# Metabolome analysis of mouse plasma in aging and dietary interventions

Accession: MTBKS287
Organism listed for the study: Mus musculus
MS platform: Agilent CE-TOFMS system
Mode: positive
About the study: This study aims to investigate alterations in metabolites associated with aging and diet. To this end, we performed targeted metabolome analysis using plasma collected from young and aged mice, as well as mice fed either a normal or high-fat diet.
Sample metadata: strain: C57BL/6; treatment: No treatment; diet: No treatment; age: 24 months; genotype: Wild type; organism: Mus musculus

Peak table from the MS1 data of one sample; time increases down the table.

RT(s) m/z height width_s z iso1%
198 137.032 2.4e3 48 - -
199 66.160 1.3e4 6 - -
200 162.990 3.6e3 5 - -
202 66.352 6.3e3 6 - -
202 487.365 3.1e3 29 - -
202 66.747 3.8e3 4 - -
202 66.964 3.2e3 7 - -
202 162.995 3.2e3 15 - -
204 66.028 8.5e3 3 - -
205 66.182 1.3e4 4 - -
205 183.215 2.6e3 5 - -
207 311.254 4.4e3 15 - -
208 164.992 2.6e3 5 - -
210 67.266 2.7e3 7 - -
211 65.949 9.3e3 5 - -
211 67.025 3.2e3 13 - -
213 66.446 5.6e3 3 - -
214 66.230 8.3e3 9 - -
214 116.996 4.8e3 19 - -
214 443.334 4.3e3 89 - -
214 297.245 2.6e3 25 - -
216 164.984 2.7e3 28 - -
216 165.014 2.6e3 11 - -
217 66.681 4.2e3 6 - -
217 385.290 2.5e3 23 - -
218 51.106 2.4e3 49 - -
218 66.160 1.3e4 16 - -
218 251.073 2.9e3 188 - -
219 66.531 5.1e3 9 - -
219 164.991 2.6e3 8 - -
220 93.092 5.2e3 10 - -
220 67.327 2.6e3 5 - -
221 116.997 4.3e3 5 - -
221 165.021 2.6e3 8 - -
222 66.024 8.9e3 7 - -
222 64.980 2.6e3 5 - -
222 93.057 5.3e3 7 - -
222 311.260 4.1e3 6 - -
223 66.314 6.6e3 7 - -
223 107.072 3.9e3 67 - -
223 87.080 2.7e3 33 - -
223 67.323 2.5e3 4 - -
224 65.911 1.0e4 7 - -
224 83.149 2.5e3 5 - -
225 117.010 2.5e3 5 - -
226 66.568 4.7e3 4 - -
226 116.986 3.6e3 5 - -
226 64.018 2.5e3 11 - -
226 66.484 5.3e3 8 - -
226 66.832 3.6e3 5 - -
226 487.357 2.7e3 5 - -
227 385.297 2.4e3 18 - -
228 116.996 5.0e3 9 - -
228 135.028 3.4e3 29 - -
229 66.160 1.3e4 9 - -
229 64.942 2.4e3 5 - -
229 51.106 2.3e3 14 - -
230 97.171 3.7e3 81 - -
231 93.089 5.0e3 25 - -
231 182.032 3.1e3 36 - -
232 66.719 3.9e3 4 - -
232 66.841 3.4e3 7 - -
232 55.037 1.0e4 9 - -
232 101.009 2.7e3 37 - -
234 182.037 2.8e3 6 - -
236 66.822 3.7e3 6 - -
236 83.149 2.6e3 6 - -
236 183.211 2.3e3 31 - -
236 66.639 4.6e3 7 - -
238 413.330 3.1e3 6 - -
238 297.238 2.6e3 9 - -
238 64.933 2.3e3 6 - -
239 66.280 7.3e3 6 - -
239 67.295 2.6e3 5 - -
240 311.260 4.7e3 6 - -
240 201.117 2.3e3 14 - -
242 311.254 4.6e3 25 - -
242 182.032 3.0e3 17 - -
243 66.324 6.7e3 4 - -
243 487.358 2.9e3 40 - -
243 203.078 2.7e3 118 - -
244 93.088 4.1e3 4 - -
244 68.021 3.9e3 5 - -
244 97.171 3.9e3 16 - -
246 87.080 2.5e3 18 - -
246 66.253 8.0e3 10 - -
246 93.054 5.5e3 16 - -
246 297.245 2.6e3 17 - -
247 55.037 9.8e3 17 - -
248 93.092 5.1e3 29 - -
248 67.389 2.3e3 6 - -
249 116.996 4.4e3 13 - -
249 385.298 2.5e3 21 1 30
250 355.280 5.8e3 27 - -
251 66.738 3.9e3 6 - -
252 66.160 1.3e4 5 - -
252 65.944 9.3e3 4 - -
252 66.568 4.5e3 6 - -
252 413.330 3.3e3 9 1 28
252 182.037 3.1e3 9 - -
